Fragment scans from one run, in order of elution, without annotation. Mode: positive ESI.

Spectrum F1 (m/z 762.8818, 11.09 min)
467.3137 100
438.2907 93
117.0927 80
496.3347 76
409.2733 75
525.3559 71
447.2984 68
679.4661 66
389.2525 65
621.4230 65

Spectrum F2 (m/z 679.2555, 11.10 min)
365.1385 100
337.1078 46
366.1420 21
338.1106 6
365.0738 3
367.1432 2
339.1167 2
243.0958 2
115.9668 1
677.4945 1

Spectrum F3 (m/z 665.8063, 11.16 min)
447.2950 100
409.2720 93
389.2530 93
505.3363 91
563.3826 78
621.4231 72
438.2890 71
175.1331 66
115.0774 65
467.3125 64

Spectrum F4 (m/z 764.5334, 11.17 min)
764.5333 100
438.2925 12
496.3341 11
409.2707 11
467.3126 11
380.2486 11
679.4653 10
505.3377 10
525.3564 10
447.2965 10

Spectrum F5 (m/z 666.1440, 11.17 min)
447.2975 100
563.3822 72
505.3369 69
389.2541 67
438.2909 59
621.4233 54
409.2729 54
467.3123 51
175.1370 50
117.0919 47

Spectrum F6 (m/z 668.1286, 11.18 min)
668.1309 100
389.2538 13
409.2712 13
563.3772 13
447.2965 12
467.3114 11
496.3345 11
621.4241 10
117.0925 9
505.3402 9

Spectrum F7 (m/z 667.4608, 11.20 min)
667.4618 100
447.2971 10
505.3392 8
389.2539 8
621.4232 8
467.3118 7
563.3810 7
409.2684 7
438.2926 6
117.0923 6

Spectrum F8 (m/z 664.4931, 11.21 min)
447.2978 100
505.3385 75
438.2928 62
621.4240 60
409.2716 58
389.2553 57
563.3824 56
496.3342 55
117.0924 48
175.1349 47

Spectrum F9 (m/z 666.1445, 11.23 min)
447.2964 100
505.3377 85
621.4234 82
389.2540 79
467.3137 64
409.2713 64
438.2913 63
117.0926 62
563.3796 61
175.1341 52

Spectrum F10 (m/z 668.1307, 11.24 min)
668.1303 100
447.2968 13
505.3389 12
409.2710 11
467.3152 11
621.4231 11
389.2547 11
438.2924 10
563.3784 10
380.2481 9

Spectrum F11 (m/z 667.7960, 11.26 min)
667.7968 100
447.2960 7
621.4230 7
505.3362 6
563.3808 6
389.2549 6
467.3123 6
409.2704 5
496.3340 5
438.2924 5

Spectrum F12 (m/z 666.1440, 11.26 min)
447.2958 100
621.4237 69
563.3810 66
389.2530 64
467.3134 64
505.3373 63
438.2929 63
409.2707 61
117.0927 53
380.2490 51

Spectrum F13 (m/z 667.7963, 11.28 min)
667.7958 100
447.2963 8
621.4218 7
563.3822 7
409.2701 6
505.3391 6
389.2554 6
438.2925 6
467.3134 6
117.0919 4

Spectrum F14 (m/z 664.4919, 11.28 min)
447.2955 100
505.3397 81
438.2888 79
621.4205 77
389.2539 71
409.2706 70
563.3794 68
117.0916 68
467.3133 61
496.3352 56

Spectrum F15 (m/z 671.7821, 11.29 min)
668.1296 100
668.4634 88
668.7990 35
667.7948 15
669.1330 12
174.0735 8
621.4208 7
249.0631 6
203.0950 6
232.1178 6

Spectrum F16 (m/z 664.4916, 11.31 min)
447.2964 100
389.2545 77
505.3376 73
621.4233 69
438.2913 67
467.3131 64
563.3802 64
117.0924 61
409.2717 57
496.3356 56

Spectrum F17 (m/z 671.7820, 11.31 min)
668.1296 100
668.4643 89
668.7997 39
667.7968 18
669.1364 8
249.0652 7
232.1138 7
621.4206 6
174.0741 6
247.0493 5

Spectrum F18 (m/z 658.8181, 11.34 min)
389.2532 100
447.2971 94
505.3395 94
117.0912 92
409.2736 91
563.3812 73
438.2901 72
467.3147 68
621.4219 55
380.2519 55

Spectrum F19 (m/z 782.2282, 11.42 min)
467.3156 100
117.0914 98
447.2960 91
438.2893 88
737.5056 88
496.3346 85
175.1333 70
563.3795 69
409.2686 67
679.4612 66

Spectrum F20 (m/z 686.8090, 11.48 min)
686.8088 100
438.2888 9
447.2955 9
505.3387 8
679.4645 8
467.3134 7
621.4200 6
117.0925 6
409.2705 6
563.3815 6

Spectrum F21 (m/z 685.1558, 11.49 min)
447.2974 100
389.2527 79
679.4624 77
409.2710 77
438.2899 70
467.3129 65
505.3362 61
496.3362 58
117.0925 56
563.3799 56

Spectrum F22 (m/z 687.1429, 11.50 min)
687.1423 100
679.4626 8
447.2953 8
438.2913 7
467.3120 7
409.2705 6
505.3363 6
621.4226 6
496.3381 6
389.2544 5

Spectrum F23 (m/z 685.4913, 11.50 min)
447.2957 100
679.4665 95
505.3375 93
409.2721 92
117.0922 89
621.4241 89
438.2907 86
380.2477 84
467.3137 79
496.3335 75

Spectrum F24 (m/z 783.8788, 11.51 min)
783.8804 100
467.3124 10
496.3339 10
438.2921 9
380.2482 7
447.2983 7
525.3545 7
737.5061 7
621.4229 6
679.4648 6

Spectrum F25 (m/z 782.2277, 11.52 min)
467.3156 100
438.2899 73
525.3533 71
496.3354 64
409.2698 64
117.0923 63
505.3362 58
737.5043 55
679.4666 55
380.2476 49

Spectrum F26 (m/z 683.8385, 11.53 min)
679.4633 100
447.2967 100
438.2924 85
621.4209 84
467.3124 79
505.3391 76
409.2692 68
389.2536 63
117.0926 59
496.3336 58

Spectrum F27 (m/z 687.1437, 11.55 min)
687.1429 100
447.2953 8
438.2910 7
409.2694 6
467.3124 6
389.2539 6
679.4636 5
505.3379 5
621.4237 5
563.3797 5

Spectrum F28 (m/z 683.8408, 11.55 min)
679.4636 100
447.2960 99
438.2907 96
409.2697 89
467.3128 80
505.3370 76
621.4220 74
389.2536 73
563.3780 70
175.1339 63

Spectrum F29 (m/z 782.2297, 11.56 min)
409.2716 100
496.3342 92
438.2926 83
525.3555 74
447.2957 73
467.3137 72
679.4611 64
505.3406 63
186.1253 62
117.0911 61

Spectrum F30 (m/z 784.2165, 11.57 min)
784.2151 100
496.3325 18
409.2693 16
467.3140 15
438.2920 13
525.3544 13
554.3790 12
737.5038 11
679.4615 10
467.8156 10

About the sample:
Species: Homo sapiens
Instrument: maXis
Preparation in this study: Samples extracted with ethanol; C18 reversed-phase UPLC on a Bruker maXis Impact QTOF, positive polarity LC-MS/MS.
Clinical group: healthy late preterm infant
Method: C18 RP-UPLC maXis Impact positive mode
Material: oral cavity swab
Accession: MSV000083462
